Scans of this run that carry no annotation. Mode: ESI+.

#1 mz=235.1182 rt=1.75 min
70.065  100; 70.101  4; 82.052  55; 103.013  48; 103.036  6; 110.072  60; 111.071  83; 136.063  60; 136.095  3; 174.076  67; 176.126  48; 176.170  3; 235.116  62

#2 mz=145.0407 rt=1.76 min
72.080  57; 72.121  5; 72.238  9; 87.045  100; 87.084  4; 105.787  13; 113.265  5; 113.467  12; 116.670  4

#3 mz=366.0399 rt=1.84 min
80.948  52; 80.973  4; 81.096  11; 82.945  82; 133.863  8; 135.003  46; 148.009  10; 156.984  22; 174.012  47; 192.021  100; 238.964  17; 244.016  34; 244.040  11; 247.054  29; 262.027  18; 286.025  29; 286.805  3

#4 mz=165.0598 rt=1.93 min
65.038  5; 77.036  10; 78.042  5; 84.960  39; 84.990  3; 95.048  100; 107.125  18; 119.045  23; 120.054  5; 120.081  12; 123.043  18; 123.064  4; 137.058  28; 150.091  21

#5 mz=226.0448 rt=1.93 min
60.080  100; 70.062  33; 85.083  46; 96.041  72; 108.079  43; 112.006  3; 116.069  19; 142.085  86; 180.101  25; 209.131  10

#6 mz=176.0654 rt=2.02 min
87.770  64; 115.108  100; 115.299  85; 115.536  14; 155.322  14

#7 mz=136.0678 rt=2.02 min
77.039  100; 77.078  5; 80.980  6; 91.053  45; 94.030  23; 94.899  41; 105.981  16; 105.993  5; 109.847  7; 114.010  9; 119.032  16; 121.038  38

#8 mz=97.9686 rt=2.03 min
60.987  50; 62.963  69; 62.995  4; 70.066  100

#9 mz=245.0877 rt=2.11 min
81.045  100; 81.082  5; 106.084  39; 150.055  23; 178.004  4; 210.838  6; 218.095  35; 228.956  8

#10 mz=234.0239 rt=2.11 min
70.065  42; 80.947  78; 80.980  3; 88.077  26; 102.090  41; 102.109  7; 156.104  5; 165.097  19; 176.064  100; 231.002  9

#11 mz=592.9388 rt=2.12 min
64.060  4; 136.061  74; 231.071  14; 232.078  9; 302.304  11; 302.891  20; 305.882  58; 305.934  6; 309.048  9; 332.868  11; 347.914  35; 351.947  27; 373.230  20; 407.847  8; 446.884  7; 463.194  7; 501.905  12; 543.672  6; 560.184  61; 560.282  5; 560.910  100; 561.922  27; 562.003  26; 575.927  27; 575.986  3; 587.224  30

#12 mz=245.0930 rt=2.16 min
73.048  100; 73.084  10; 77.016  68; 77.053  3; 98.973  18; 112.085  57; 112.094  26; 112.131  4; 124.044  36; 188.898  24; 227.084  17; 228.154  77; 229.292  12; 245.096  20

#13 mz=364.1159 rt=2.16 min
80.948  23; 83.047  8; 84.044  49; 84.082  3; 86.022  41; 86.048  5; 114.036  100; 114.081  4; 114.126  3; 115.023  36; 117.039  32; 118.039  12; 130.048  29; 132.045  15; 136.065  14; 145.057  10; 151.085  18; 152.055  18; 162.077  6; 169.062  22; 190.051  21; 198.056  25; 202.050  17; 217.062  38; 218.059  7; 218.083  6; 220.061  22; 257.079  11; 289.310  3; 289.924  3

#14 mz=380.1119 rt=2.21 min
80.947  45; 106.084  32; 136.059  19; 162.021  8; 233.057  100; 233.124  5; 234.058  18; 288.209  4; 306.164  32; 313.174  4; 358.260  7; 363.276  15; 368.781  8

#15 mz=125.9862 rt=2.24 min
69.202  30; 69.216  11; 75.308  100; 84.806  52; 87.559  57

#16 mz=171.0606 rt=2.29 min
90.902  100; 90.929  8; 91.123  9; 131.930  32

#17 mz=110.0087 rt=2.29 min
69.004  6; 79.699  19; 81.938  100; 97.696  5

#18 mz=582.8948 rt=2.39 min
87.097  39; 136.059  80; 136.088  10; 176.065  17; 294.900  18; 351.934  33; 357.859  40; 401.812  10; 407.916  28; 410.908  8; 424.696  68; 424.760  4; 455.862  6; 471.142  100; 471.188  15; 526.618  14; 582.893  95

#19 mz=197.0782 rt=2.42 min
72.076  4; 80.948  100; 82.944  27; 153.067  34; 160.841  17; 164.887  8; 180.104  44

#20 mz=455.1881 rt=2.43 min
274.089  42; 301.783  24; 302.833  43; 308.866  11; 384.757  88; 394.137  48; 422.391  41; 455.184  100

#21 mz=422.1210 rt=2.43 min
80.948  94; 137.821  15; 162.128  4; 162.849  9; 180.030  52; 180.066  4; 195.029  41; 250.797  97; 250.844  5; 250.888  4; 275.062  100; 277.069  27; 288.723  5; 293.073  13; 346.927  9; 347.090  47

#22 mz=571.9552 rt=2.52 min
83.069  35; 103.061  33; 136.060  100; 136.091  13; 137.064  73; 178.800  23; 212.257  7; 221.000  89; 244.895  20; 244.917  7; 266.837  19; 302.826  39; 313.026  6; 324.859  76; 350.311  28; 374.012  59; 392.033  72; 393.813  18; 400.879  96; 400.969  7; 400.996  4; 401.052  9; 402.098  27; 418.744  42; 421.433  15; 435.878  46; 453.001  25; 480.754  35; 515.959  37; 516.966  53; 553.941  19; 554.237  15; 560.808  13

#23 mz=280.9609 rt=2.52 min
76.879  9; 135.146  13; 136.060  35; 136.078  10; 150.074  30; 150.952  14; 150.965  8; 151.817  11; 154.895  100; 154.931  12; 154.958  7; 164.056  61; 165.021  78; 165.079  3; 176.055  43; 186.912  35; 190.069  53; 190.096  7; 224.087  35; 232.879  5

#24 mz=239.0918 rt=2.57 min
72.080  64; 88.918  16; 113.962  18; 114.111  16; 116.963  82; 117.894  26; 117.914  6; 133.876  4; 134.064  100; 134.115  6; 169.911  36; 179.065  36; 194.112  40; 227.998  9

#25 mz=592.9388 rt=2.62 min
65.926  6; 97.024  6; 136.060  30; 152.054  44; 153.059  14; 164.054  12; 169.811  8; 232.077  6; 241.854  8; 247.069  27; 312.833  7; 357.760  4; 406.923  12; 428.771  3; 445.878  8; 446.875  5; 458.732  12; 462.153  3; 462.873  12; 462.983  3; 480.728  5; 502.240  18; 508.722  3; 540.601  12; 559.893  10; 560.913  100; 561.294  15; 561.639  7; 561.731  5; 562.919  7; 562.975  4; 575.923  7; 576.012  9; 586.775  10

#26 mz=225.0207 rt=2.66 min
80.945  100; 80.983  6; 80.996  3; 98.995  8; 113.915  5; 125.032  8; 138.115  19; 140.006  11; 145.016  69; 153.914  16; 185.882  26; 190.046  67; 190.083  11; 190.123  6; 220.248  3

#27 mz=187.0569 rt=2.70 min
84.959  67; 84.983  6; 100.992  35; 101.012  5; 126.089  100; 126.137  8

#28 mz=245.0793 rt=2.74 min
83.083  29; 84.958  100; 127.990  66; 160.897  31; 166.971  18; 168.901  32; 172.859  88; 172.920  22; 172.953  4; 203.048  39; 205.871  86; 205.933  6

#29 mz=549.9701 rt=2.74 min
136.062  100; 159.943  3; 177.032  25; 209.036  4; 232.081  7; 232.219  5; 275.004  15; 300.879  8; 300.921  9; 302.880  8; 306.767  7; 338.810  3; 378.889  10; 398.899  7; 457.848  4; 515.968  9; 531.956  28

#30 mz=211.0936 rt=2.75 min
82.945  100; 83.050  70; 83.084  7; 83.101  6; 84.960  59; 85.005  4; 88.103  6; 97.028  27; 124.964  54; 138.959  42; 152.980  53; 168.932  69; 168.991  5

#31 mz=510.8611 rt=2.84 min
161.017  11; 161.043  2; 181.053  20; 181.087  2; 181.118  2; 204.953  5; 302.827  14; 302.881  1; 310.751  9; 383.427  3; 383.469  1; 410.027  2; 510.862  100

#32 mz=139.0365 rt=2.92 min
68.996  5; 70.941  16; 72.936  17; 84.078  12; 96.938  19; 97.968  100; 98.010  5; 98.898  5; 98.963  4; 100.931  21; 100.949  4; 120.952  11

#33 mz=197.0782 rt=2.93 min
84.080  100; 120.079  46; 151.066  11; 153.067  4; 181.179  9; 183.142  32

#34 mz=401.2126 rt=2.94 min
70.064  29; 112.087  23; 115.085  16; 125.150  3; 136.061  100; 136.111  6; 152.058  9; 155.002  18; 167.082  23; 217.054  18; 218.914  14; 230.877  15; 271.051  12; 330.836  12; 401.210  26

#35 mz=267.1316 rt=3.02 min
72.935  11; 136.058  15; 143.101  45; 143.133  4; 193.081  46; 207.098  45; 210.987  46; 226.144  11; 267.130  100

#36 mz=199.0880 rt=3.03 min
60.043  65; 62.058  46; 102.092  100; 102.127  5; 122.939  81; 122.988  4; 124.983  13; 130.902  45; 130.953  4; 150.960  51; 151.134  5

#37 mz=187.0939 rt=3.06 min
70.065  30; 82.982  100; 83.005  10; 83.021  4; 83.048  26; 98.004  40; 100.956  29; 101.068  6; 103.964  29; 113.988  20; 124.160  13; 134.104  4; 141.011  16

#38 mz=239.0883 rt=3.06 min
74.930  46; 74.945  9; 84.959  31; 129.970  21; 153.067  33; 172.860  100; 172.925  7; 188.935  10; 199.195  5; 204.081  15

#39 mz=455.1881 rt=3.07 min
85.964  8; 151.049  27; 317.129  26; 317.188  1; 327.752  9; 409.750  4; 455.186  100

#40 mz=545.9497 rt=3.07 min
136.060  100; 136.090  13; 152.059  72; 152.109  3; 178.071  81; 178.106  11; 232.081  92; 296.862  82; 296.904  7; 351.952  42; 364.829  18; 378.891  23; 378.931  6; 390.843  53; 396.989  13; 400.790  7; 410.789  37; 410.894  37; 412.936  50; 431.869  25; 467.337  41; 487.958  29; 505.467  7; 505.910  34

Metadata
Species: Homo sapiens
Acquired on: 6540 Q-TOF LC/MS
Run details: time: 16 h; treatment: unstimulated control; material: MAIT cells (CD161+ TCR Va7.2+), intracellular extract
Data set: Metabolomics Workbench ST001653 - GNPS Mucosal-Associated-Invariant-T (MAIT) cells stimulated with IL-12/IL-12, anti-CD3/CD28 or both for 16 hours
